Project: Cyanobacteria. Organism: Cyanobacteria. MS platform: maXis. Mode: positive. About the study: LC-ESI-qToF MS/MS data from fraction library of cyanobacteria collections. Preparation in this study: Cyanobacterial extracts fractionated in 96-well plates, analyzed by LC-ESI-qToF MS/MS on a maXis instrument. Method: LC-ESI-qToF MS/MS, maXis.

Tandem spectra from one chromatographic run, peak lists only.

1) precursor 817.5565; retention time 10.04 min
MINOR, below 5% at m/z 189.018, 226.957, 430.242, 431.253, 447.418, 465.429, 481.250, 482.524, 484.434.
INTERMEDIATE, 5-30% at m/z 301.140, 414.267, 415.270, 425.261, 426.270, 428.283, 429.240.
DOMINANT, above 30% of base peak at m/z 413.265, 427.281.

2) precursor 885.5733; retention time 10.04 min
MINOR, below 5% at m/z 301.143, 318.829, 337.868, 427.283, 479.417, 513.306, 553.759, 611.757.
INTERMEDIATE, 5-30% at m/z 414.268, 415.263, 494.569, 495.568, 496.300, 496.573, 497.305, 885.575.
DOMINANT, above 30% of base peak at m/z 413.265, 495.300.

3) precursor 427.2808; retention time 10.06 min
MINOR, below 5% at m/z 109.104, 175.010, 184.894, 200.133, 226.949, 301.143, 315.166, 366.383, 389.395, 393.378, 394.374, 405.150, 425.510.
INTERMEDIATE, 5-30% at m/z 360.324, 361.327, 425.265, 425.356.
DOMINANT, above 30% of base peak at m/z 427.282.

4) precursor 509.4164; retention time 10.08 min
INTERMEDIATE, 5-30% at m/z 122.101, 213.001, 256.299, 283.168, 284.324, 305.918, 360.329, 362.944, 413.267, 466.189, 475.430, 492.547, 493.556, 506.422, 506.515, 507.423, 507.561.
DOMINANT, above 30% of base peak at m/z 509.417.

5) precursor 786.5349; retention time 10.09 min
INTERMEDIATE, 5-30% at m/z 215.141, 243.943, 259.219, 261.107, 280.902, 323.158, 329.186, 337.159, 353.157, 362.934, 394.292, 413.271, 452.379, 453.400, 505.351.
DOMINANT, above 30% of base peak at m/z 393.297, 451.375, 786.537.

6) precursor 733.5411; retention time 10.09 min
INTERMEDIATE, 5-30% at m/z 262.927, 263.139, 288.913, 337.218, 385.693, 394.304, 427.215, 439.163, 463.002, 477.220, 494.569, 498.895, 525.835, 529.016, 549.287, 698.974.
DOMINANT, above 30% of base peak at m/z 226.952, 733.544.

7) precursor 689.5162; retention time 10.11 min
MINOR, below 5% at m/z 149.092, 214.161, 362.269, 373.187, 394.178, 427.285, 579.333, 669.470.
INTERMEDIATE, 5-30% at m/z 216.925, 226.951, 413.267, 420.467, 483.929, 572.970, 625.848, 686.436, 687.327.
DOMINANT, above 30% of base peak at m/z 689.516.

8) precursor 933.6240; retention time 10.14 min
INTERMEDIATE, 5-30% at m/z 153.126, 226.952, 259.100, 279.231, 298.221, 301.133, 306.893, 351.277, 362.924, 381.118, 390.299, 423.217, 427.271, 526.587, 537.171, 641.402, 663.524.
DOMINANT, above 30% of base peak at m/z 933.623.

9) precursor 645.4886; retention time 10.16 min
MINOR, below 5% at m/z 237.131, 238.119, 269.120, 334.311, 493.436, 563.359, 642.935.
INTERMEDIATE, 5-30% at m/z 139.108, 147.082, 149.027, 235.042, 374.881, 430.937, 509.425, 539.323, 562.930, 643.489.
DOMINANT, above 30% of base peak at m/z 645.489.

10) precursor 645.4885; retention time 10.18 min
INTERMEDIATE, 5-30% at m/z 159.966, 185.113, 226.958, 305.167, 307.221, 311.299, 333.250, 343.179, 362.330, 371.159, 437.365, 455.296, 509.453, 526.241, 532.009, 569.636, 643.448.
DOMINANT, above 30% of base peak at m/z 645.489.

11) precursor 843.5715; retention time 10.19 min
INTERMEDIATE, 5-30% at m/z 133.083, 217.048, 226.948, 240.860, 362.934, 371.157, 383.258, 400.493, 430.915, 440.289, 441.296, 508.543, 566.961.
DOMINANT, above 30% of base peak at m/z 427.283, 428.287, 439.283, 443.254, 444.262.

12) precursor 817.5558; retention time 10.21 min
MINOR, below 5% at m/z 218.126, 226.944, 301.138, 343.138, 410.475, 415.275, 417.311, 425.382, 431.281, 445.290, 814.566, 815.054, 815.540.
INTERMEDIATE, 5-30% at m/z 414.268, 428.286, 429.287.
DOMINANT, above 30% of base peak at m/z 413.267, 427.282.

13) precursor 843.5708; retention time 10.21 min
INTERMEDIATE, 5-30% at m/z 119.088, 226.950, 234.841, 290.339, 315.158, 362.925, 429.294, 440.284, 444.257, 498.898, 503.434, 593.745, 666.507.
DOMINANT, above 30% of base peak at m/z 427.281, 428.282, 439.279, 441.298, 443.257.

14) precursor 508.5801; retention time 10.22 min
INTERMEDIATE, 5-30% at m/z 216.140, 226.954, 268.298, 270.317, 275.775, 329.236, 413.267, 414.299, 428.289, 429.282, 439.190, 464.189, 489.277, 502.666, 505.433, 506.421.
DOMINANT, above 30% of base peak at m/z 427.283, 508.579.

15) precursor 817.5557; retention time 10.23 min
MINOR, below 5% at m/z 171.002, 226.952, 301.143, 341.196, 410.474, 416.283, 429.288, 430.296, 814.564, 815.084, 815.514, 815.570, 817.550.
INTERMEDIATE, 5-30% at m/z 415.277.
DOMINANT, above 30% of base peak at m/z 413.268, 414.270, 427.284, 428.286.

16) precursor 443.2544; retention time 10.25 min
MINOR, below 5% at m/z 157.051, 169.131, 174.937, 187.110, 237.032, 322.678, 351.206, 398.336, 428.927.
INTERMEDIATE, 5-30% at m/z 158.968, 306.902, 335.712, 377.226, 381.206, 396.258, 440.285, 443.256.
DOMINANT, above 30% of base peak at m/z 441.300.

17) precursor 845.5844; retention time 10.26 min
MINOR, below 5% at m/z 301.145, 313.141, 316.165, 444.308, 445.261, 457.298, 508.541.
INTERMEDIATE, 5-30% at m/z 315.157, 429.287, 440.287, 442.304, 443.260, 444.257, 845.579.
DOMINANT, above 30% of base peak at m/z 427.285, 428.287, 439.284, 441.299.

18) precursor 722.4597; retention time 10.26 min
INTERMEDIATE, 5-30% at m/z 177.127, 226.952, 232.115, 251.008, 273.061, 316.941, 320.871, 385.185, 429.953, 430.920, 447.906, 507.333, 508.345, 533.346, 654.772, 719.805, 720.523.
DOMINANT, above 30% of base peak at m/z 722.468.

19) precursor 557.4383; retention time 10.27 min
INTERMEDIATE, 5-30% at m/z 156.993, 213.115, 216.921, 220.934, 262.248, 285.146, 336.924, 344.248, 360.335, 380.243, 469.330, 553.961, 554.387, 554.421, 554.881, 555.315, 555.375.
DOMINANT, above 30% of base peak at m/z 557.441.

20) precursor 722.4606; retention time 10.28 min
INTERMEDIATE, 5-30% at m/z 200.101, 217.143, 226.949, 233.022, 284.809, 362.919, 428.308, 430.915, 441.309, 442.313, 455.184, 461.122, 506.441, 507.330, 508.332, 533.345, 719.505.
DOMINANT, above 30% of base peak at m/z 722.467.

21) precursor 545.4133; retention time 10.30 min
INTERMEDIATE, 5-30% at m/z 75.999, 142.060, 215.972, 226.036, 343.147, 354.154, 389.209, 406.929, 424.510, 428.279, 481.252, 488.161, 496.334, 523.877, 542.408, 543.325, 543.395.
DOMINANT, above 30% of base peak at m/z 545.416.

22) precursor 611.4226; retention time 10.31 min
INTERMEDIATE, 5-30% at m/z 184.115, 214.152, 226.955, 297.826, 404.802, 428.280, 430.937, 446.901, 449.273, 472.911, 477.175, 479.395, 525.838, 541.812, 582.402, 602.856, 609.428.
DOMINANT, above 30% of base peak at m/z 611.422.

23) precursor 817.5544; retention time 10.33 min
INTERMEDIATE, 5-30% at m/z 132.989, 213.128, 226.947, 258.022, 301.138, 316.163, 362.155, 411.472, 413.331, 429.291, 490.311, 814.561, 814.598.
DOMINANT, above 30% of base peak at m/z 413.268, 414.268, 427.281, 428.283, 815.552.

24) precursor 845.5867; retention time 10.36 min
MINOR, below 5% at m/z 226.954, 315.156, 430.291, 443.257, 443.305, 444.258, 845.586.
INTERMEDIATE, 5-30% at m/z 429.288, 439.283, 440.287.
DOMINANT, above 30% of base peak at m/z 427.285, 428.288, 441.300, 442.303.

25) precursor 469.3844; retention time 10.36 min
MINOR, below 5% at m/z 173.819, 184.894, 201.172, 243.279, 271.316, 343.693, 381.862, 393.200, 427.425, 430.320, 466.320, 467.279.
INTERMEDIATE, 5-30% at m/z 429.293, 466.537, 467.537.
DOMINANT, above 30% of base peak at m/z 427.283, 428.285, 469.386.

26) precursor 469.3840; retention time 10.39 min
MINOR, below 5% at m/z 128.983, 151.148, 192.058, 210.999, 310.152, 315.071, 315.160, 336.937, 360.322, 375.792, 427.002, 427.200, 429.285.
INTERMEDIATE, 5-30% at m/z 466.536, 467.539.
DOMINANT, above 30% of base peak at m/z 427.281, 428.284, 469.386.

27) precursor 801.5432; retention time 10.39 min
INTERMEDIATE, 5-30% at m/z 153.056, 173.158, 215.036, 226.950, 267.166, 337.855, 360.243, 362.926, 385.243, 442.301, 496.875, 498.906, 527.869, 679.992, 737.514, 799.470.
DOMINANT, above 30% of base peak at m/z 441.298, 801.549.

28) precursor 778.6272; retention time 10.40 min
INTERMEDIATE, 5-30% at m/z 116.121, 163.149, 218.794, 226.951, 303.196, 315.167, 360.324, 361.237, 362.930, 376.217, 406.952, 440.297, 442.301, 443.304, 483.182, 497.340, 711.412.
DOMINANT, above 30% of base peak at m/z 441.298.

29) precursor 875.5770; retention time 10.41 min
MINOR, below 5% at m/z 158.972, 161.111, 226.949, 252.872, 320.867, 371.172, 442.314, 455.253, 455.309, 456.257, 475.414, 579.264.
INTERMEDIATE, 5-30% at m/z 430.928, 441.299, 453.303, 458.273, 459.270.
DOMINANT, above 30% of base peak at m/z 457.271.

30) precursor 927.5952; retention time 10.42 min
MINOR, below 5% at m/z 226.958, 242.926, 264.262, 315.162, 373.892, 509.413, 522.443, 523.613, 859.610, 860.616.
INTERMEDIATE, 5-30% at m/z 439.283, 443.299, 508.579, 509.286, 510.288, 522.596.
DOMINANT, above 30% of base peak at m/z 441.299, 442.301.

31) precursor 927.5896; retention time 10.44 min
MINOR, below 5% at m/z 315.162, 320.863, 441.373, 459.312, 508.354, 522.590, 523.597, 859.606, 860.608, 861.621, 925.609.
INTERMEDIATE, 5-30% at m/z 442.301, 443.301, 508.584, 509.285, 509.578, 510.285.
DOMINANT, above 30% of base peak at m/z 441.298.

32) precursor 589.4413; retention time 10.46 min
MINOR, below 5% at m/z 127.029, 156.072, 185.903, 199.097, 243.121, 287.975, 295.117, 359.250, 383.326, 441.016, 441.300, 456.834, 457.764, 463.301, 464.290, 530.405, 556.472.
DOMINANT, above 30% of base peak at m/z 589.445.

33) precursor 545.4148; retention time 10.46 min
MINOR, below 5% at m/z 123.096, 142.058, 201.111, 242.925, 334.156, 334.189, 347.199, 419.270, 423.924, 441.299, 471.305, 480.692, 502.386, 521.277.
INTERMEDIATE, 5-30% at m/z 127.034, 293.136, 332.129.
DOMINANT, above 30% of base peak at m/z 545.418.

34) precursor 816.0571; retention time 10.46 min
INTERMEDIATE, 5-30% at m/z 158.966, 159.120, 226.952, 326.948, 357.179, 419.310, 441.303, 466.251, 534.299, 613.361, 713.452, 737.499, 753.468, 813.076, 813.518, 814.147, 814.522.
DOMINANT, above 30% of base peak at m/z 816.059.

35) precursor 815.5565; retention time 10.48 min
INTERMEDIATE, 5-30% at m/z 158.971, 226.949, 253.151, 302.831, 313.176, 343.024, 394.296, 398.194, 399.263, 485.217, 521.308, 569.883, 727.385, 800.873, 813.102, 813.509, 813.586.
DOMINANT, above 30% of base peak at m/z 815.553.

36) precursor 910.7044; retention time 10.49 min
INTERMEDIATE, 5-30% at m/z 226.951, 242.211, 271.248, 315.157, 427.282, 428.288, 441.296, 442.300, 493.399, 493.445, 494.406, 495.564, 496.569, 566.890, 835.539.
DOMINANT, above 30% of base peak at m/z 270.244, 492.400, 494.563.

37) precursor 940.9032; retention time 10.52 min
MINOR, below 5% at m/z 252.883, 457.368.
INTERMEDIATE, 5-30% at m/z 226.951, 320.858, 388.844, 441.297, 442.301, 453.297, 521.244, 521.578, 522.450, 524.600, 525.615, 810.516, 936.553, 937.570.
DOMINANT, above 30% of base peak at m/z 522.593, 523.598.

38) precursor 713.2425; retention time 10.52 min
MINOR, below 5% at m/z 185.905, 228.957, 244.742, 252.877, 307.144, 372.158, 621.385, 647.921.
INTERMEDIATE, 5-30% at m/z 158.963, 166.090, 227.950, 297.237, 440.229, 441.144, 441.295, 711.547.
DOMINANT, above 30% of base peak at m/z 226.951, 294.936.

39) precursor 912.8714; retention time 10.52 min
INTERMEDIATE, 5-30% at m/z 158.965, 226.950, 270.239, 271.237, 362.925, 427.277, 430.909, 441.293, 492.541, 493.401, 494.413, 495.260, 496.571, 498.900, 910.585.
DOMINANT, above 30% of base peak at m/z 492.398, 494.564, 495.564.

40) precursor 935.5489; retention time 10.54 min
INTERMEDIATE, 5-30% at m/z 226.952, 232.193, 441.294, 457.362, 459.211, 459.364, 477.260, 503.243, 521.249, 534.264, 536.258, 551.233, 579.261, 580.263, 606.238.
DOMINANT, above 30% of base peak at m/z 522.594, 523.597, 935.551.

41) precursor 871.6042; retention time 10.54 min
MINOR, below 5% at m/z 101.075, 226.952, 315.164, 435.317, 442.148, 442.301, 443.300, 451.272, 455.261, 455.308, 459.270, 566.892.
INTERMEDIATE, 5-30% at m/z 441.298, 453.300, 454.302, 457.362, 458.275.
DOMINANT, above 30% of base peak at m/z 457.271.

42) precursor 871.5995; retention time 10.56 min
MINOR, below 5% at m/z 126.867, 226.946, 315.156, 443.303, 453.237, 454.301, 455.249, 456.310, 456.825, 456.959, 457.360, 459.273.
INTERMEDIATE, 5-30% at m/z 441.297, 442.299, 453.298, 455.311, 458.275.
DOMINANT, above 30% of base peak at m/z 457.273.

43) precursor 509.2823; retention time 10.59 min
MINOR, below 5% at m/z 233.879, 273.326, 306.890, 360.001, 371.142, 375.325, 390.390, 440.710, 440.977, 442.215, 443.715, 444.310, 475.449, 495.380.
INTERMEDIATE, 5-30% at m/z 443.304, 459.305.
DOMINANT, above 30% of base peak at m/z 441.297, 442.300.

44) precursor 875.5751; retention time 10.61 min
MINOR, below 5% at m/z 227.008, 252.940, 315.233, 329.249, 443.404, 456.935, 456.973, 460.383, 461.387.
INTERMEDIATE, 5-30% at m/z 441.399, 442.403, 453.403, 454.408, 455.419, 456.423, 459.380.
DOMINANT, above 30% of base peak at m/z 457.378, 458.381.

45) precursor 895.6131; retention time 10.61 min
INTERMEDIATE, 5-30% at m/z 146.955, 227.002, 232.223, 252.983, 254.756, 306.965, 315.234, 337.236, 338.243, 403.057, 442.403, 465.418, 477.422, 478.418, 479.517, 481.662.
DOMINANT, above 30% of base peak at m/z 441.399, 480.661.

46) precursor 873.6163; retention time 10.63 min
MINOR, below 5% at m/z 315.229, 443.405, 460.380, 870.761, 871.810.
INTERMEDIATE, 5-30% at m/z 442.405, 453.404, 454.407, 456.423, 459.380.
DOMINANT, above 30% of base peak at m/z 441.401, 455.420, 457.380, 458.382.

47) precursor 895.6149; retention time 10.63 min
INTERMEDIATE, 5-30% at m/z 135.162, 197.064, 308.974, 315.228, 337.239, 338.261, 404.966, 419.419, 442.401, 443.407, 478.426, 480.660, 481.666, 555.583, 693.017, 892.771.
DOMINANT, above 30% of base peak at m/z 441.401, 477.423.

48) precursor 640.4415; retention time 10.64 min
DOMINANT, above 30% of base peak at m/z 158.131, 220.985, 221.166, 225.150, 227.008, 233.243, 243.230, 294.270, 295.272, 302.802, 330.768, 349.271, 572.082, 573.528, 575.252, 601.564, 637.564, 638.045.

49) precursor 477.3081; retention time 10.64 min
INTERMEDIATE, 5-30% at m/z 44.956, 201.165, 203.112, 219.184, 223.046, 226.247, 302.179, 335.264, 337.230, 339.854, 358.979, 436.752, 438.385, 439.485, 442.407, 443.873, 459.435.
DOMINANT, above 30% of base peak at m/z 441.402.

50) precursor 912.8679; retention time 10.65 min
MINOR, below 5% at m/z 441.450, 499.373.
INTERMEDIATE, 5-30% at m/z 158.999, 227.004, 295.004, 363.015, 427.387, 441.399, 442.404, 480.650, 492.514, 493.522, 494.470, 496.690, 499.019, 897.283.
DOMINANT, above 30% of base peak at m/z 494.680, 495.686.

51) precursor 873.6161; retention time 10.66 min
MINOR, below 5% at m/z 315.156, 443.305, 460.275, 871.607, 873.621.
INTERMEDIATE, 5-30% at m/z 442.302, 453.298, 454.300, 456.318, 458.277, 459.274.
DOMINANT, above 30% of base peak at m/z 441.299, 455.314, 457.274.

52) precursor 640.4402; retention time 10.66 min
INTERMEDIATE, 5-30% at m/z 158.964, 223.077, 226.954, 303.186, 311.293, 356.352, 371.223, 423.240, 430.794, 441.296, 480.518, 603.216, 635.587, 636.445, 637.605, 637.962, 638.456.
DOMINANT, above 30% of base peak at m/z 640.444.

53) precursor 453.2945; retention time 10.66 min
INTERMEDIATE, 5-30% at m/z 110.054, 156.137, 175.013, 176.014, 180.992, 239.162, 314.136, 315.165, 320.863, 353.195, 437.445, 448.204.
DOMINANT, above 30% of base peak at m/z 453.296.

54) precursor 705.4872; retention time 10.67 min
INTERMEDIATE, 5-30% at m/z 127.145, 158.960, 183.067, 226.951, 233.086, 271.126, 285.212, 286.312, 291.194, 419.310, 430.916, 441.300, 498.899, 505.375, 566.887, 701.478, 703.541.
DOMINANT, above 30% of base peak at m/z 705.490.

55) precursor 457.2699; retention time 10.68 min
MINOR, below 5% at m/z 169.089, 175.017, 296.877, 315.159, 321.355, 329.171, 441.307, 454.299.
INTERMEDIATE, 5-30% at m/z 457.271.
DOMINANT, above 30% of base peak at m/z 455.315.

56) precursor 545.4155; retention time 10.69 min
INTERMEDIATE, 5-30% at m/z 124.084, 128.144, 130.160, 142.063, 188.080, 203.059, 216.146, 293.124, 313.209, 319.165, 333.156, 348.361, 539.025, 541.338, 542.260, 543.385, 543.471.
DOMINANT, above 30% of base peak at m/z 545.418.

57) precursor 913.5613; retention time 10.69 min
INTERMEDIATE, 5-30% at m/z 155.113, 158.962, 226.951, 242.941, 362.932, 430.912, 441.294, 455.308, 477.304, 492.399, 492.565, 495.353, 496.573, 498.900, 499.250.
DOMINANT, above 30% of base peak at m/z 494.569, 495.570, 913.564.

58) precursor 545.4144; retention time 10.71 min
INTERMEDIATE, 5-30% at m/z 128.141, 130.161, 154.994, 155.064, 160.988, 171.059, 176.046, 216.149, 293.136, 332.114, 375.206, 419.280, 432.832, 477.333, 488.393, 512.324, 543.482.
DOMINANT, above 30% of base peak at m/z 545.418.

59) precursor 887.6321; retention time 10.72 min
MINOR, below 5% at m/z 316.161, 329.181, 457.319, 459.265, 469.274, 885.513, 887.626.
INTERMEDIATE, 5-30% at m/z 441.298, 453.300, 454.293, 456.316, 457.267, 466.533, 467.536, 471.286, 472.291, 473.290.
DOMINANT, above 30% of base peak at m/z 455.312.

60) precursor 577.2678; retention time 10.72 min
MINOR, below 5% at m/z 272.152, 275.158, 311.211, 316.319, 331.049, 364.117, 370.858, 410.214, 426.056, 445.305, 574.404, 575.369, 575.410.
INTERMEDIATE, 5-30% at m/z 157.082, 441.476, 443.299.
DOMINANT, above 30% of base peak at m/z 441.296, 442.300.

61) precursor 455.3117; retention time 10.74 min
MINOR, below 5% at m/z 141.165, 171.010, 177.019, 189.013, 262.305, 316.162, 317.048, 322.876, 364.215, 373.704, 376.926, 392.146, 402.983, 415.974, 424.074, 449.785.
INTERMEDIATE, 5-30% at m/z 453.293.
DOMINANT, above 30% of base peak at m/z 455.313.

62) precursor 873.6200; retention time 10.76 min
MINOR, below 5% at m/z 315.157, 441.991, 453.299, 454.302, 456.018, 458.275.
INTERMEDIATE, 5-30% at m/z 443.305, 457.274, 457.321, 873.624.
DOMINANT, above 30% of base peak at m/z 441.300, 442.303, 455.316, 456.319.

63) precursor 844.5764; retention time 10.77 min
INTERMEDIATE, 5-30% at m/z 158.967, 226.952, 244.155, 263.115, 294.934, 362.927, 413.232, 422.315, 422.892, 424.490, 427.280, 428.284, 430.913, 441.298, 442.302, 505.326, 840.360.
DOMINANT, above 30% of base peak at m/z 844.585.

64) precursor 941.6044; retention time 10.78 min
MINOR, below 5% at m/z 443.306, 525.310, 873.625.
INTERMEDIATE, 5-30% at m/z 226.951, 442.302, 508.589, 509.286, 509.592, 510.294, 523.301, 523.600, 524.311, 524.603, 874.629.
DOMINANT, above 30% of base peak at m/z 441.298, 455.313, 456.316, 522.596.

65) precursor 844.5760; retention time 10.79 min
INTERMEDIATE, 5-30% at m/z 218.912, 226.952, 294.949, 301.179, 413.270, 422.228, 427.283, 428.284, 430.916, 441.297, 442.293, 455.308, 535.265, 646.879, 835.961, 842.104, 842.607.
DOMINANT, above 30% of base peak at m/z 844.579.

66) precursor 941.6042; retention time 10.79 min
MINOR, below 5% at m/z 443.302, 520.587.
INTERMEDIATE, 5-30% at m/z 226.948, 329.172, 442.299, 453.296, 457.317, 508.582, 509.285, 510.295, 523.299, 524.304, 873.623.
DOMINANT, above 30% of base peak at m/z 441.298, 455.312, 456.317, 522.595, 523.597.

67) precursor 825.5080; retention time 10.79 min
INTERMEDIATE, 5-30% at m/z 117.095, 216.920, 226.951, 242.937, 255.109, 323.152, 343.218, 406.936, 441.303, 442.306, 522.618, 591.202, 787.041, 821.575, 822.561, 823.517, 823.600.
DOMINANT, above 30% of base peak at m/z 825.509.

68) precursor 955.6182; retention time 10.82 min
MINOR, below 5% at m/z 131.005, 320.856, 411.872, 457.315, 457.367, 522.438, 524.297, 533.457, 625.268, 888.638.
INTERMEDIATE, 5-30% at m/z 453.302, 523.299, 523.597, 534.452, 887.640.
DOMINANT, above 30% of base peak at m/z 455.311, 456.315, 522.593.

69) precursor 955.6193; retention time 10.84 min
MINOR, below 5% at m/z 168.988, 388.854, 524.598, 533.453, 537.448, 538.443, 538.486, 625.265, 693.283, 953.573.
INTERMEDIATE, 5-30% at m/z 457.319, 523.299, 523.598, 524.302, 887.628.
DOMINANT, above 30% of base peak at m/z 455.312, 456.314, 522.593.

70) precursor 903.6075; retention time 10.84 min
MINOR, below 5% at m/z 227.107, 337.152.
INTERMEDIATE, 5-30% at m/z 226.950, 430.916, 455.312, 456.327, 466.527, 467.312, 467.546, 468.314, 470.272, 473.291, 474.293, 481.546, 634.874, 770.849.
DOMINANT, above 30% of base peak at m/z 471.285, 472.289.

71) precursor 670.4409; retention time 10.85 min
INTERMEDIATE, 5-30% at m/z 238.027, 241.175, 253.024, 260.939, 275.032, 289.079, 305.109, 307.092, 319.032, 394.248, 441.302, 455.307, 456.776, 457.779, 463.286, 667.411.
DOMINANT, above 30% of base peak at m/z 235.129, 670.441.

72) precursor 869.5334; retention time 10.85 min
MINOR, below 5% at m/z 315.156, 438.502.
INTERMEDIATE, 5-30% at m/z 442.300, 456.316.
DOMINANT, above 30% of base peak at m/z 441.298, 455.313.

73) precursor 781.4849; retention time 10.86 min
INTERMEDIATE, 5-30% at m/z 158.963, 284.820, 289.095, 327.151, 342.043, 347.223, 351.225, 352.890, 362.927, 456.327, 457.246, 570.480, 611.250, 655.338, 695.373, 779.514.
DOMINANT, above 30% of base peak at m/z 226.948, 781.482.

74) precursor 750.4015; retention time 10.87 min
MINOR, below 5% at m/z 388.225, 456.208, 456.327, 611.004, 694.282, 711.732, 733.451.
INTERMEDIATE, 5-30% at m/z 184.890, 221.193, 252.875, 320.861, 653.320, 710.378, 711.379, 712.383, 713.365, 750.392.
DOMINANT, above 30% of base peak at m/z 709.377.
